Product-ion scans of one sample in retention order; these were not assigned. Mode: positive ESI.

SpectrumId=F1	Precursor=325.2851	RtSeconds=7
Mass|Abundance
59.0662|2.89
84.0809|3.79
88.1134|22.14
100.1140|5.88
127.0867|5.28
139.0125|4.11
163.1417|2.81
180.1770|8.75
181.0635|5.68
182.0652|3.96
196.1091|2.83
196.1462|3.09
197.1311|4.90
197.1631|2.84
199.1100|2.59
208.1686|32.59
223.1115|9.05
224.1146|6.73
224.1408|4.12
224.1748|4.95
226.1746|6.21
238.1519|9.49
242.1364|3.14
242.1577|3.14
264.9111|2.69
265.0313|9.86
265.0713|3.59
265.1346|2.69
266.1851|5.39
280.0962|8.61
280.1596|4.61
283.1793|2.63
308.1721|2.58
308.2547|10.96
308.2748|2.90
325.2818|100.00

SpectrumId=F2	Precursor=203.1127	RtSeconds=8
Mass|Abundance
60.0415|4.88
82.9944|100.00
98.0925|4.60
101.0040|67.33
101.9457|21.44
101.9687|6.36
102.0864|8.04
117.9691|5.76
119.0124|6.15
123.0763|4.42
125.0175|8.90
128.9453|15.44
143.0137|14.67
143.0492|91.60
157.0646|4.16
161.9623|15.20
161.9987|9.28
162.0294|4.22
168.0885|8.17
173.0995|6.98
186.0500|5.43

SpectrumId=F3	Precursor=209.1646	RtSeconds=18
Mass|Abundance
59.0612|18.22
84.0417|9.01
88.1092|13.68
107.0567|16.12
108.0458|11.97
124.0803|6.04
125.0663|100.00
149.0158|16.95
149.0507|4.14
149.0636|4.14
151.0796|4.16
166.1260|8.73
167.0734|14.88
167.1111|54.70
179.0907|6.35

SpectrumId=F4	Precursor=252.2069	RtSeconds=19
Mass|Abundance
84.0788|4.90
101.0545|7.08
109.0356|12.94
126.0612|68.74
127.0475|4.66
136.9794|7.11
149.0175|7.12
150.0189|9.97
150.0563|8.93
150.0958|4.17
151.0802|18.97
154.0025|5.27
165.1304|8.28
168.0369|4.88
168.0681|6.30
168.1050|100.00
169.0900|12.79
178.0486|4.54
179.0996|14.79
191.9790|8.08
193.0886|9.12
194.1181|4.74
207.1108|4.89
210.1123|15.14
210.1502|66.05
217.1004|13.96
224.1675|4.36
235.1119|8.57
235.1591|95.01

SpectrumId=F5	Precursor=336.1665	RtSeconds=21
Mass|Abundance
59.0501|13.03
91.0565|6.07
96.9212|10.43
104.9945|4.34
112.8958|52.42
113.0597|61.30
131.0321|70.18
156.0409|100.00
156.1001|10.59
162.1138|21.58
186.9916|11.59
220.0324|6.28
238.1034|19.62
247.1249|33.30
253.1148|10.11
253.8630|28.70
254.0217|20.26
254.1348|13.51
276.0174|26.39
277.9553|7.06
319.1275|15.13
319.1451|48.65

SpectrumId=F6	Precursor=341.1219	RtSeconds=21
Mass|Abundance
80.9508|11.35
82.9486|28.00
96.9238|14.49
98.9174|7.31
104.9918|25.85
112.8966|6.84
116.8894|44.16
118.8917|8.02
152.9630|9.10
176.0011|21.95
176.9901|13.46
177.0074|59.43
177.0457|39.68
197.1154|10.33
211.0109|18.70
220.9073|13.67
222.9101|49.41
228.0941|11.11
258.8254|17.75
258.8468|26.61
258.9601|100.00
258.9865|8.88
258.9956|21.55
259.0231|23.68
259.0592|11.84
259.0794|11.84
259.0938|8.88
264.9238|8.98
269.0552|96.93
269.1364|79.51
281.0594|9.25
284.9682|12.42
293.2216|6.30
297.1255|34.86
324.1063|6.62
324.1393|6.62

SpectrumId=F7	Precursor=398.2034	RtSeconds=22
Mass|Abundance
93.9417|7.72
114.8965|9.76
115.0365|6.10
120.9664|7.51
131.0312|8.47
150.9759|28.47
151.9793|4.21
158.0278|10.02
174.0026|36.79
176.0057|7.55
176.0188|4.53
176.0619|7.55
233.9694|6.96
234.0175|17.41
234.0554|12.19
253.0823|9.05
256.0045|60.89
284.9684|48.73
300.0132|7.89
300.9380|7.90
315.9837|37.72
316.0774|14.16
316.0920|9.11
326.0696|16.44
338.0049|100.00
338.1150|12.56
338.1336|4.19
362.1208|4.33

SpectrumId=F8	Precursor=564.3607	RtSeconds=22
Mass|Abundance
112.8964|8.23
114.8924|3.67
133.0901|10.75
136.9407|24.76
137.9459|8.36
177.1106|6.83
202.9733|9.40
218.9418|17.61
219.9481|11.02
234.9127|4.39
244.7885|3.82
268.8283|10.24
276.8998|5.69
284.9713|11.14
285.9744|6.61
292.8763|15.47
300.9433|29.37
301.9475|24.87
309.1813|4.30
316.9198|11.62
317.9262|12.63
382.9507|4.78
383.9497|16.00
398.9151|3.90
399.9250|4.89
424.9328|4.53
446.1968|5.16
464.9461|9.48
465.9591|21.09
481.9279|25.98
482.7227|8.59
482.8804|6.45
546.2156|5.71
547.3107|7.84
547.3391|21.31
564.3605|100.00

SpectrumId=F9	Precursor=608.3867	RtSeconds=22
Mass|Abundance
89.0615|4.54
112.8969|11.09
114.8914|14.08
136.9364|6.58
202.9693|3.43
234.9111|7.38
262.9249|6.51
265.1478|2.61
268.8360|9.22
270.8272|19.35
272.8272|3.98
276.9014|8.69
278.9004|13.41
279.9036|4.03
286.7993|2.72
292.0240|4.12
292.8769|20.71
294.8721|37.71
300.9429|6.96
345.9554|23.15
361.9664|4.58
410.7970|3.25
412.7832|4.89
428.7713|16.62
444.1108|18.62
468.7578|10.43
510.2589|3.63
510.7577|25.41
524.9136|7.36
526.2274|9.21
526.7536|5.53
532.8107|7.41
548.1304|7.52
591.3528|49.36
608.3813|100.00

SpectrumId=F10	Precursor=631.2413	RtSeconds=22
Mass|Abundance
136.9424|13.34
138.9383|21.23
202.9691|13.14
204.9690|10.23
218.9465|8.29
220.9413|29.95
268.9959|11.93
270.8214|10.04
276.8995|10.04
284.9731|46.29
286.9698|35.51
287.0061|27.50
292.8763|16.07
294.8737|22.80
299.1410|29.33
300.9462|25.41
301.9464|8.16
302.9424|74.78
315.0990|13.15
366.9742|13.94
368.9560|11.27
369.0234|11.14
384.9477|16.91
448.9759|29.77
450.8113|8.97
450.9829|30.26
464.9537|20.23
466.9536|100.00
467.0005|8.62
513.2208|24.83
530.9838|19.31
532.8140|23.99
532.9883|27.25
548.9538|67.97
613.2318|8.72
631.2429|46.66

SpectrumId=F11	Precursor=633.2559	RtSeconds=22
Mass|Abundance
112.8963|32.01
136.9399|23.16
206.9753|29.31
207.0139|26.39
218.9522|33.16
222.9742|18.25
228.9972|18.50
234.9122|23.41
270.8421|26.83
292.8761|53.29
294.8708|90.94
296.8678|19.30
299.1355|42.77
299.1462|29.69
300.9423|35.34
302.9501|28.36
304.9422|21.35
316.9170|43.54
371.0166|19.61
371.0987|37.29
387.1007|24.05
450.9857|38.93
453.1654|19.52
469.0359|22.06
469.0934|26.48
534.8041|63.59
535.0422|23.56
535.1068|35.35
551.2089|47.85
572.9844|100.00
573.0316|19.50
573.1151|19.50
615.2509|45.47
616.2250|20.23

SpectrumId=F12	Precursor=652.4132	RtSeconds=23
Mass|Abundance
112.8951|23.38
136.9411|13.22
218.9449|15.08
234.9147|10.98
270.8293|4.25
276.9006|11.92
292.8763|100.00
300.9486|13.45
316.9209|16.17
332.9010|4.71
374.8707|4.00
374.8949|6.51
390.8592|10.87
441.2526|9.77
456.8800|21.94
472.8550|41.03
488.8461|10.29
496.9063|11.52
554.2906|6.08
554.6877|7.31
554.8595|89.89
570.8319|5.56
592.2352|6.29
635.3854|16.28
652.4144|38.76

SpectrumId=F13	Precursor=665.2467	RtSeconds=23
Mass|Abundance
136.9380|53.11
218.9416|46.12
302.9372|29.48
315.1024|39.48
315.1367|62.02
318.9217|30.26
387.1007|35.42
424.9508|39.30
443.1444|59.57
464.9428|50.25
468.9534|34.39
469.0176|34.42
469.1024|50.48
480.9339|41.81
482.9060|76.80
484.8931|27.98
484.9229|52.66
484.9708|27.98
485.0701|36.65
485.0889|100.00
485.1217|28.01
485.2047|37.32
500.9127|61.62
501.0790|30.81
530.1880|36.57
566.9252|68.09
566.9490|47.92
567.7612|40.38
582.8802|53.71
587.1986|41.06
604.9228|39.08
605.0486|31.26
605.1163|36.47
605.2306|97.55
629.2325|29.23
647.2429|32.34

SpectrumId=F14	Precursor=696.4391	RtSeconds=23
Mass|Abundance
112.8960|38.03
114.8924|36.28
136.9401|45.50
138.9402|12.77
218.9391|24.04
220.9444|42.28
236.9144|33.33
254.8569|21.62
270.8276|51.25
276.9034|13.19
284.9618|18.28
292.8781|62.25
294.8714|27.90
294.8827|20.93
300.9429|18.79
302.9589|18.86
316.9207|24.11
318.9199|38.68
418.8574|22.17
450.8104|28.75
480.9354|17.81
498.8805|24.19
500.6812|24.24
516.8449|73.85
532.0011|24.99
532.1788|24.99
532.8167|100.00
540.8881|31.49
598.6730|26.50
598.8381|19.88
598.8618|56.34
614.8208|33.56
614.8331|20.15
636.3292|13.66

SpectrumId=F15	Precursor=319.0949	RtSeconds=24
Mass|Abundance
136.9404|55.52
138.9382|100.00
218.9432|26.12
220.9412|49.80
236.9146|28.25
319.0948|63.13

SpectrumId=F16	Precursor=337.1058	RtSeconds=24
Mass|Abundance
112.8950|1.61
114.8927|1.49
136.9407|5.71
138.9387|16.10
140.9359|2.49
156.9247|0.77
172.9053|0.97
176.8794|0.65
236.9149|10.92
238.9125|13.05
239.1189|0.76
254.8508|0.95
255.0609|1.73
255.1590|1.31
305.1838|0.71
337.1040|100.00

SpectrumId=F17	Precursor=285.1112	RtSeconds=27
Mass|Abundance
104.9942|1.41
120.9670|18.37
187.1242|2.27
198.0919|3.13
199.0874|2.53
202.9700|35.25
215.1174|2.33
226.0881|3.03
227.0829|1.41
228.0889|6.72
243.1131|18.12
285.1131|100.00

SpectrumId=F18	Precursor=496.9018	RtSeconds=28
Mass|Abundance
111.0956|17.07
136.9414|95.26
160.9024|4.11
218.9457|77.70
234.9106|9.92
300.9351|5.62
316.9185|46.10
332.8877|17.73
392.9399|12.84
434.7333|20.26
436.8975|13.54
436.9565|33.85
453.0621|6.89
496.8987|100.00

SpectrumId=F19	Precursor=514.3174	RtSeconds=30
Mass|Abundance
83.0872|2.87
100.1134|29.22
119.0860|15.42
135.0806|3.63
281.1388|3.04
415.2117|28.20
514.3154|100.00

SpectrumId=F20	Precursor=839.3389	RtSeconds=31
Mass|Abundance
425.1360|40.09
453.1671|100.00
839.3397|14.76

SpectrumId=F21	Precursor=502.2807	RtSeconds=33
Mass|Abundance
88.1135|100.00
119.0862|22.58
135.0807|5.03
281.1387|4.63
415.2118|45.77

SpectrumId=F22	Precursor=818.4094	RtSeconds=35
Mass|Abundance
119.0858|12.13
281.1383|5.61
387.1804|27.47
404.2049|15.60
415.2115|100.00
432.2381|45.78
818.4103|28.37

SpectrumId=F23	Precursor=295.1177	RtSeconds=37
Mass|Abundance
81.0350|4.36
99.0388|4.50
105.0711|11.96
127.0382|10.55
133.0642|100.00
149.0200|4.56
151.0712|12.81
193.9181|4.50
231.2085|10.31
236.1322|8.93
237.1885|5.97
249.2198|4.59
277.1044|21.03
277.2173|42.99
278.1859|5.38
295.1212|40.65

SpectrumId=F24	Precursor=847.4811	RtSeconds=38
Mass|Abundance
119.0857|16.15
120.0890|5.05
135.0804|5.31
281.1385|10.42
282.1418|4.98
415.2110|99.66
416.2155|100.00
432.2376|45.80
433.2421|45.09

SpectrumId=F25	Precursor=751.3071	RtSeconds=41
Mass|Abundance
337.1038|12.62
437.1932|100.00
751.3069|14.61

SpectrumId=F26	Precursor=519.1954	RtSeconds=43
Mass|Abundance
437.1938|100.00
459.1737|10.69
519.1924|21.88

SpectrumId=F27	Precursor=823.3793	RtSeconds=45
Mass|Abundance
409.1719|17.86
437.1931|100.00
823.3762|46.17

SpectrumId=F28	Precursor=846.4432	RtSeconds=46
Mass|Abundance
119.0859|10.22
281.1386|8.65
415.2106|100.00
432.2377|23.30
846.4406|12.31

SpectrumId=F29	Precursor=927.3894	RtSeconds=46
Mass|Abundance
453.1589|20.25
513.1790|100.00
867.3604|55.86
927.3802|62.74

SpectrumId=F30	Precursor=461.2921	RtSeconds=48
Mass|Abundance
119.0861|43.24
120.0892|21.97
135.0808|15.20
136.0838|6.99
281.1383|6.67
282.1423|8.26
415.2108|11.77
416.2157|100.00

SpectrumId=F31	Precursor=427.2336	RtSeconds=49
Mass|Abundance
59.0639|22.13
100.1154|2.28
119.0884|2.20
119.0965|1.10
133.0847|2.91
159.0851|3.39
283.1782|3.96
340.1825|2.48
374.2841|2.60
409.3486|1.36
410.3253|4.09
427.2351|100.00

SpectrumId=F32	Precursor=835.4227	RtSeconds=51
Mass|Abundance
421.2195|100.00
437.1941|34.47
835.4191|58.89

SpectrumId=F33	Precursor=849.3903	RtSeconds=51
Mass|Abundance
415.2125|5.52
416.2153|11.88
417.2183|11.54
435.1696|100.00
437.1940|61.82
453.1685|5.78
849.3832|42.60

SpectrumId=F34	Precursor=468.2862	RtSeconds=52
Mass|Abundance
83.0873|1.57
89.0593|1.33
100.1136|28.15
133.0817|3.03
184.0738|8.85
239.1468|1.36
279.2347|1.57
283.1743|1.16
331.1209|1.14
331.1376|1.37
377.0958|2.80
387.3261|1.73
395.0799|1.37
395.0947|3.77
404.3626|1.76
414.3378|1.78
415.3291|3.03
427.1490|1.94
432.3542|1.82
433.3274|3.48
450.3618|3.85
451.1656|13.48
451.3611|2.26
468.2883|100.00

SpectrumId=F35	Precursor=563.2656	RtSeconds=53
Mass|Abundance
59.0636|9.51
149.1090|0.59
459.1740|10.10
503.1268|1.08
503.1505|0.54
503.2133|5.42
503.2423|0.54
503.2702|2.17
503.3067|8.67
527.0815|2.22
527.1088|3.33
545.3422|2.26
563.2673|100.00

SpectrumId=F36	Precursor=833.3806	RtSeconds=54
Mass|Abundance
419.1834|100.00
435.1667|5.95
437.1959|33.64
773.3714|4.29
833.3830|39.28

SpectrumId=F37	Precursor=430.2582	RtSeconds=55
Mass|Abundance
88.0775|4.90
88.1131|15.15
119.0870|3.72
133.0650|79.59
251.1273|71.29
263.1305|4.04
279.1217|10.59
385.1985|12.38
413.1974|18.93
430.2581|100.00

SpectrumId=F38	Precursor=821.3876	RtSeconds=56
Mass|Abundance
407.1812|99.80
423.1641|5.32
437.1926|100.00
453.1677|9.81
479.2362|5.93
821.3823|56.69

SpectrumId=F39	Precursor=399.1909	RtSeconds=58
Mass|Abundance
83.0497|4.52
100.1138|4.66
119.0858|29.96
175.0164|4.54
199.0734|7.06
227.0480|11.16
235.1471|7.37
256.9658|10.22
283.1096|5.89
287.0670|19.97
299.1633|7.61
338.9691|33.96
343.1313|100.00
399.1950|89.21

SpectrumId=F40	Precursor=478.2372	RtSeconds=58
Mass|Abundance
88.1137|2.40
119.0858|19.32
185.0962|2.36
329.2007|2.89
433.1771|45.60
434.2609|17.19
437.1934|14.89
443.3072|2.84
448.2748|2.33
460.1757|2.06
460.2048|2.30
460.3517|2.60
461.2209|25.92
461.2821|2.48
478.2336|100.00

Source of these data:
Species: Homo sapiens
Method: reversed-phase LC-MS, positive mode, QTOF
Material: plasma
Treatment: rest
Clinical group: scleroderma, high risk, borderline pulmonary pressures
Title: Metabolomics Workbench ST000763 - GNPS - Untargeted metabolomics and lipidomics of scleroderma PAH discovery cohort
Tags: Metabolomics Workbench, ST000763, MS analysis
